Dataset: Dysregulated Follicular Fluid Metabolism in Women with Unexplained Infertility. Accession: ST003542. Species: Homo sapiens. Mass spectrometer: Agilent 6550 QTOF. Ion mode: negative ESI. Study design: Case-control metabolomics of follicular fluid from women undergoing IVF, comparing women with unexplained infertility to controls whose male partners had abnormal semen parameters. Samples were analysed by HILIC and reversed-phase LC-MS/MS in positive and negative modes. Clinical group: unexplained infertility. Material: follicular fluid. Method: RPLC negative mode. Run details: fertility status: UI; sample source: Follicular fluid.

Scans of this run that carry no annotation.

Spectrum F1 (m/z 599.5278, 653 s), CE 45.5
33-100%: 121.0054,168.0408,173.0830,188.0105,246.9909,249.1855,262.9912,277.9926,292.9417,295.1350,303.2090,316.9677,327.9795,340.0052,340.9805,342.9651,347.9835,351.9779,372.9735,387.0034,499.4851,512.3618,538.4913,545.4138,546.5041,550.4202,551.4235,564.5092. 8-33%: 247.1660,284.9279,354.9677,364.7746,376.9972,417.9787,440.0168,561.4689.

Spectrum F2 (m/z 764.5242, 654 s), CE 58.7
33-100%: 168.0421,255.2327. 8-33%: 152.9934,227.2013,253.2156,279.2312,280.2357,281.2471,283.2625,303.2286. 0-8%: 113.0596,140.0084,169.0459,196.0385,224.0687,231.2094,254.2161,256.2359,259.2370,281.2102,282.2484,284.2677,304.2336,715.5691.

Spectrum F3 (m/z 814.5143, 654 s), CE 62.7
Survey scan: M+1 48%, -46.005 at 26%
33-100%: 255.2313,279.2310,303.2315. 8-33%: 168.0415,224.0678,253.2155,256.2349,304.2353. 0-8%: 152.9951,205.1949,259.2414,277.2151,280.2358,301.2181,305.2440.

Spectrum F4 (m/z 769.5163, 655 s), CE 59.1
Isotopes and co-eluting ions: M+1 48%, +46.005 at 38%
33-100%: 115.0748,168.0412,255.2308,279.2299,281.2469. 8-33%: 111.0003,140.0084,152.9962,196.0350,253.2093,256.2313,280.2354,282.2510,285.2234,303.2340,685.5239. 0-8%: 108.9898,109.0628,122.0016,134.9810,136.9765,149.0536,178.0338,179.0005,192.9896,261.2053,282.9627,304.2353,310.2227,421.9386,423.2918,617.4603,686.5277,708.0615,723.0856,737.5656.

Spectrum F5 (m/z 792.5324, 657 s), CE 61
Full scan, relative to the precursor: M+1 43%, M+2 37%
33-100%: 255.2316,279.2320. 8-33%: 256.2362,280.2347. 0-8%: 168.0421,224.0660,281.2453.

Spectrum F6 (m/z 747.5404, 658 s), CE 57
33-100%: 168.0424. 8-33%: 303.2315. 0-8%: 121.9923,140.0098,169.0458,179.0346,196.0373,239.2334,281.2381,304.2333,329.2484,331.2659,438.3089,449.3194,462.2952,687.4954,688.5407.

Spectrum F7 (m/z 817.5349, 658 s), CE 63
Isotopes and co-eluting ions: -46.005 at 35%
33-100%: 255.2315,279.2316,303.2324. 8-33%: 168.0403,224.0679,256.2350,280.2367,281.2463,304.2352,305.2450. 0-8%: 155.0974,168.0147,175.1096,205.1916,231.2117,242.0774,256.1958,257.2330,259.2114,259.2454,260.2478,265.2536,279.1915,280.1774,282.2455,285.2216,306.2539,322.9970,399.2294.

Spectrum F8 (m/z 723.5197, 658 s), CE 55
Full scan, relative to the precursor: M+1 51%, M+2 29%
33-100%: 168.0423,279.2324. 8-33%: 139.9937,140.0101,280.2331,281.2406,303.2280. 0-8%: 113.0178,122.0017,158.9855,177.1624,196.0195,196.0373,205.1934,207.0217,210.9723,236.9870,238.2068,241.2103,245.9359,265.2313,304.2354,305.2381,352.9785,377.2322,389.9766,392.9773,421.2953,464.3155,489.9602,514.9778,530.0489,542.0283,548.8019,673.5327,682.0753.

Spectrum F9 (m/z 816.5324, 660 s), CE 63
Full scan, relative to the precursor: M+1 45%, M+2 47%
33-100%: 255.2311,279.2314,303.2319. 8-33%: 168.0394,224.0690,256.2346,280.2342,281.2462,304.2346,305.2453. 0-8%: 122.0721,152.9945,167.1051,168.9896,169.0489,177.1624,193.1886,242.0816,257.2379,259.2419,306.2511,309.2793.

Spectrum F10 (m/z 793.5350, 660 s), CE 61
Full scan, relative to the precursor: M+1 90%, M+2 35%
33-100%: 255.2319,279.2321,280.2343. 8-33%: 168.0417,256.2352,281.2449. 0-8%: 152.9928,169.0447,224.0682,257.2421.

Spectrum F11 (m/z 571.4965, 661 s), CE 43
33-100%: 212.9913,234.9544,276.9904,299.2650,302.9910,332.9994,335.9866,343.0038,356.9656,366.9755,396.0013,432.9632,455.0146,512.9485. 8-33%: 116.9906,148.0254,175.0731,187.0958,255.2308,266.9418,277.3441,283.0265,297.0139,306.0252,317.2405,321.9090,328.9760,334.9901,338.9851,352.9938,398.0137,408.9444,417.9572,434.9792,530.4315,532.9545.

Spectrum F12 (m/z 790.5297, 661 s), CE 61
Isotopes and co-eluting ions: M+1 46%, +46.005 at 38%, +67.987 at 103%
33-100%: 255.2317,279.2319. 8-33%: 280.2349. 0-8%: 168.0420,224.0682,253.2151,256.2353,281.2446.

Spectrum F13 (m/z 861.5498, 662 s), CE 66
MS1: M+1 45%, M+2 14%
33-100%: 152.9944,241.0107,279.2316,283.2629. 8-33%: 280.2340,281.2466,284.2639. 0-8%: 130.1302,134.9820,152.9684,222.9991,240.9722,242.0113,259.0217,282.2523,283.2115,285.2634,297.0384,303.2354,315.0436.

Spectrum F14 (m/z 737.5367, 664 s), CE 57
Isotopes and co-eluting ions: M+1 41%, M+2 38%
33-100%: 168.0422. 0-8%: 169.0454,687.5435.

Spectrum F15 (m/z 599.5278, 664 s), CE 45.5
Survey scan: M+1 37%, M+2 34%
33-100%: 168.0319,209.0139,218.8649,222.9754,246.0341,249.0270,343.9779,350.9765,351.9549,370.1790,387.9875,394.9775,396.9643,415.9664,416.9826,426.9245,435.9869,456.9914,465.9854,543.4641. 8-33%: 170.8692,334.9901,341.0011,353.0265,408.9514,413.9803,547.4974.

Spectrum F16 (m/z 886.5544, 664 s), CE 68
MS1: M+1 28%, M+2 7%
33-100%: 152.9943,241.0113,283.2645,284.2650. 8-33%: 134.9844,153.9990,222.9982,242.0141,303.2321,304.2334,305.2482. 0-8%: 125.0957,154.9969,161.0388,178.0994,206.1913,223.9993,232.2144,240.9687,243.0230,255.2286,259.2343,260.2475,268.9648,281.2480,283.2083,285.2227,285.2728,297.0372,301.2178,304.1620,305.2012,306.2483,315.0431,316.0510,434.9840.

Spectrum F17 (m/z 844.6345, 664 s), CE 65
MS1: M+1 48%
33-100%: 168.0424,224.0673,255.2302,279.2295,281.2465,282.2496,283.2620,303.2320,304.2377,305.2473. 8-33%: 149.0020,149.1283,152.9952,164.9229,211.2065,223.0010,240.9971,256.2032,256.2317,257.2263,257.2421,259.2331,269.2433,279.1858,280.2570,281.1798,284.2686,290.9844,303.1818,305.2114,307.2560,321.9957,331.2321,331.2626,471.0246,525.9767.

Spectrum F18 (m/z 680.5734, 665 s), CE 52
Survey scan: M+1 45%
33-100%: 118.9892,142.9889,153.1263,167.0493,173.0802,184.9819,187.0700,190.1026,205.1603,210.0592,227.1949,233.0798,238.9314,242.9839,251.2004,255.2336,265.0512,271.2094,281.2779,302.0150,306.2424,308.2889,327.0586,346.9883,359.0049,379.3741,390.2428,397.0052,411.3419,411.9707,453.9949,457.0153,500.2881,577.0144. 8-33%: 364.3550,562.9758.

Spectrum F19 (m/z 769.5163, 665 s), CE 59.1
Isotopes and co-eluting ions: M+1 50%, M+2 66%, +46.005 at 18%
33-100%: 255.2313,256.2360,279.2310,281.2478. 8-33%: 122.8435,140.0110,152.9891,168.0419,196.0365,253.1748,253.2182,280.2340,282.2519,283.2611,303.2284,305.2419. 0-8%: 128.8702,136.9991,145.0071,153.9979,155.1162,214.9928,234.9590,254.2146,281.2115,282.2014,284.2617,285.2075,285.2693,306.2489,307.2630,314.9806,318.9751,377.0068,381.2771,687.5687.

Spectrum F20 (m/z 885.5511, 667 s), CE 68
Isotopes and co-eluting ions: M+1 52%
33-100%: 241.0110,283.2627. 8-33%: 152.9944,222.9988,284.2663,303.2307. 0-8%: 205.1973,224.0011,240.9666,259.0245,259.2411,285.2715,297.0383,304.2336,305.2391,315.0492.

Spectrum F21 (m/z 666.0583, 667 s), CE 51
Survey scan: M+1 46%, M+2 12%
33-100%: 184.0388,620.0665,666.0576. 8-33%: 179.0083,221.0573,249.0535,358.9985,621.0658,636.0605,637.0639. 0-8%: 123.0091,143.0478,185.0430,218.9466,232.0545,233.0539,233.0697,248.0519,250.0550,261.0664,290.1669,358.9452,359.9988,360.9965,374.9978,392.0237,436.9733,453.0233,482.0017,486.0345,514.9669,515.0432,543.0421,544.0407,590.0703,622.0624.

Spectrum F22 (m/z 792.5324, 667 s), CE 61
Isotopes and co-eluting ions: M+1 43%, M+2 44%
33-100%: 255.2318,279.2318. 8-33%: 168.0411,256.2357,280.2346,281.2465. 0-8%: 224.0681,253.2146.

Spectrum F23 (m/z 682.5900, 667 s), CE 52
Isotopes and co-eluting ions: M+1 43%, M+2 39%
33-100%: 168.0223,168.0363,184.9486,254.9894,273.0235,276.9791,279.2298,326.9767,351.3654,353.0121,391.0045,400.0035,446.9903. 8-33%: 387.0131,418.9832,639.0784.

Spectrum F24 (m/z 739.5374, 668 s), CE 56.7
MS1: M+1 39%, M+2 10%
33-100%: 168.0423,279.2316. 8-33%: 169.0450,255.2313. 0-8%: 140.0110,152.9960,170.0466,227.2006,279.1728,280.2345,281.2502,283.2635,687.5339.

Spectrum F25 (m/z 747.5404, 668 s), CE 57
33-100%: 168.0417. 8-33%: 196.0370,255.2275,281.2488,303.2308. 0-8%: 121.1017,122.9021,140.0103,152.9924,162.9749,168.0121,169.0445,170.0446,180.9872,192.1147,205.1964,210.9985,255.1912,256.2361,259.2414,264.9883,279.2207,280.2393,281.1906,301.2183,304.2346,330.2472,331.2152,331.2559,376.9381,449.3123,524.9623,593.9724,662.5225,663.5413,687.5352.

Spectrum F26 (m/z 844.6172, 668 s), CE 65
33-100%: 168.0424,255.2315,283.2622,303.2293. 8-33%: 224.0675,257.2384,259.2444,279.2318,281.2456,282.2517,284.2662,304.2379,305.2436,331.2566. 0-8%: 101.0198,109.0635,113.0237,133.8419,152.0820,154.0930,205.1898,215.0647,256.2335,258.0052,258.2410,260.2407,269.2470,306.2516,307.2596,308.9663,329.2477,349.3091,377.2301,411.9688,441.9853,510.9441.

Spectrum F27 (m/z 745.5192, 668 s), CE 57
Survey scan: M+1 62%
33-100%: 168.0419. 8-33%: 255.2312,281.2464. 0-8%: 152.9941,158.9833,169.0446,196.0374,239.2385,256.2354,279.2341,280.2350,282.2498,284.2586,303.2157,303.2336,329.1902,348.9797,392.9591,661.5159,687.5450.

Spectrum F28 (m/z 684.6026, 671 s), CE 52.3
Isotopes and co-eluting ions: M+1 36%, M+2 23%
33-100%: 168.0408. 8-33%: 132.9865,424.9555. 0-8%: 110.9832,152.9926,253.1991,255.2313,302.9728,304.9823,349.9973,351.0013,364.9808,366.3658,370.9810,372.9871,398.9301,413.0588,433.2502,435.9877,436.9888,449.3197,480.9610,487.0216,515.4741,569.9827.

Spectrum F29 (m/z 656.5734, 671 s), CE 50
33-100%: 112.9734,142.9971,147.0056,162.9879,173.0792,239.0021,245.0029,285.9987,305.9865,318.0100,318.9761,327.2609,342.9792,352.9863,358.9919,370.9320,370.9923,373.9340,381.9913,388.9850,392.9752,397.9921,402.9490,414.9768,420.9702,432.0624,459.9728,498.9678,598.9788,600.3707. 8-33%: 194.1617,272.9890,278.9585,319.0046,387.9599,576.5951.

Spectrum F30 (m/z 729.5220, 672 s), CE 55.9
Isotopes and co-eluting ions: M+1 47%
33-100%: 101.0136,115.9046,150.9809,152.9924,168.0420,169.1197,171.0243,181.0950,190.1315,222.9908,248.0010,255.2093,255.2322,256.9194,265.2567,268.2710,279.2322,281.2476,282.2533,297.2280,302.9667,305.9926,309.2722,339.3452,364.3425,379.0367,392.3877,403.9935,408.9796,424.3588,477.9829,650.5472. 8-33%: 239.1843,241.2109,379.3407,494.9366.

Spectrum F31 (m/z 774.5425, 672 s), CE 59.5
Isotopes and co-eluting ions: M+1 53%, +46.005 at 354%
33-100%: 168.0417,279.2317. 8-33%: 140.0086,152.9975,196.0366,224.0618,253.2148,255.2307,280.2351,281.2489,282.2511,283.2627. 0-8%: 109.0979,137.0013,148.1167,169.0488,178.0207,229.1817,239.1871,239.2391,245.1519,269.2508,277.2143,278.2099,279.1839,281.1996,284.2645,287.2602,303.2249,312.1631,331.2632,356.3118,402.9550,436.9879,444.9535,464.3086.

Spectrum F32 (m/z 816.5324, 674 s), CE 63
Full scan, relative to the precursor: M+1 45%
33-100%: 255.2320,279.2310,303.2307. 8-33%: 168.0411,224.0666,256.2344,280.2331,281.2474,304.2344,305.2484. 0-8%: 123.9024,152.9851,257.2370,259.2369,260.2455,283.2615,285.2187,306.2498.

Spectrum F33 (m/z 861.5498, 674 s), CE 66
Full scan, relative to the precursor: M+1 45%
33-100%: 152.9950,241.0110,279.2314,283.2632,284.2664. 8-33%: 223.0014,280.2367,281.2452. 0-8%: 119.0180,153.9930,240.9771,242.0110,243.0139,259.0194,265.2336,280.1648,282.2492,285.2336,285.2635,437.2705,468.9650.

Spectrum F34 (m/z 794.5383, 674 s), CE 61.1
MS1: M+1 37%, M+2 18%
33-100%: 255.2324,279.2314,280.2346,281.2477. 8-33%: 168.0422,256.2333,282.2503,283.2614. 0-8%: 122.8548,140.0074,152.9960,168.0148,224.0387,224.0682,257.2389,281.1968.

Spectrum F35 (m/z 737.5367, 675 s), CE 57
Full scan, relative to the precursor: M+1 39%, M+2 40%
33-100%: 168.0421. 0-8%: 169.0434.

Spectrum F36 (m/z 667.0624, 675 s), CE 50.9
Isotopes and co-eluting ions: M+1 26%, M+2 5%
33-100%: 667.0620. 8-33%: 184.0381,221.0576,249.0491,250.0602,340.9959,358.9939,359.9998,487.0365,620.9984,621.0670,622.0725,637.0598. 0-8%: 110.9214,163.0110,185.0410,222.0649,259.0789,299.9977,360.9831,361.0075,362.9879,379.0381,384.9932,388.1064,451.9987,453.9963,482.0013,483.0078,484.0127,488.0418,511.0081,516.0413,544.0369,545.0239,623.0711.

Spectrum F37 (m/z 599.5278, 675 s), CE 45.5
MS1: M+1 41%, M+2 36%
33-100%: 118.9909,144.1070,181.2041,242.9851,276.9630,295.9901,310.9969,318.9792,326.9863,349.0339,349.9974,359.9644,383.9814,390.9801,451.9438,451.9810,479.9993,495.9637,500.9659,514.9739,542.6647. 8-33%: 135.0456,218.9987,292.9834,295.0493,334.9901,336.2148,349.9776,366.9992,382.9692,398.9353,406.9825,409.0852,474.9778,478.9471,515.5193.

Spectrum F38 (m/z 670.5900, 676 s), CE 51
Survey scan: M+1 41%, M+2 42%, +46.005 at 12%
33-100%: 125.0922,134.9850,144.9903,145.1000,152.9958,209.1241,253.0103,255.2295,256.2353,279.2031,338.9402,374.9867. 8-33%: 158.9784,169.0217,214.9927,227.9618,234.1490,279.2273,280.2329,281.2432,301.2537,347.9614,350.9836,371.3277,383.0096,389.9682,402.9869,411.9566,416.9970,477.9799,500.4672,502.9908,545.4952,587.5484,619.5820,660.0339.

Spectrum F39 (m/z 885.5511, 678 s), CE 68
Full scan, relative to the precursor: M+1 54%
33-100%: 241.0109,283.2631. 8-33%: 152.9945,223.0002,284.2652,303.2307. 0-8%: 122.0545,191.1798,240.9713,242.0131,259.0223,297.0369,303.3730,304.2353,305.2452,315.0485.

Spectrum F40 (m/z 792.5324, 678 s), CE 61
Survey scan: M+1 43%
33-100%: 255.2323,279.2322,281.2480. 8-33%: 168.0417,280.2346. 0-8%: 224.0687,256.2340,282.2505.
